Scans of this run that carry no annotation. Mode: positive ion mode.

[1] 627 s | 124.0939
83.067	33
84.061	6
86.991	6
97.083	13
124.092	999

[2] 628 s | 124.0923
82.072	5
83.067	10
84.049	9
124.092	999

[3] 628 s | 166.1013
83.072	83
123.096	156
124.093	555
125.076	57
125.115	73
148.073	65
149.086	62
166.104	999

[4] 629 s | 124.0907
83.068	29
95.066	7
107.065	5
124.092	999

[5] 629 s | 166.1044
82.035	38
108.083	54
123.095	42
124.093	740
125.095	150
126.076	51
126.092	56
146.091	42
149.069	40
149.098	60
166.103	999

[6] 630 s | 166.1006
124.093	930
125.077	90
126.109	55
166.101	999

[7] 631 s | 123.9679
83.068	906
100.961	289
123.971	999

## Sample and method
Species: Homo sapiens
Mass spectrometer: impact
Method: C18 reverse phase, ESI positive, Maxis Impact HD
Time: day 6
Extract: ethanol-water (9:1)
Clinical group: healthy
Material: feces
Title: Malawi Legume Study
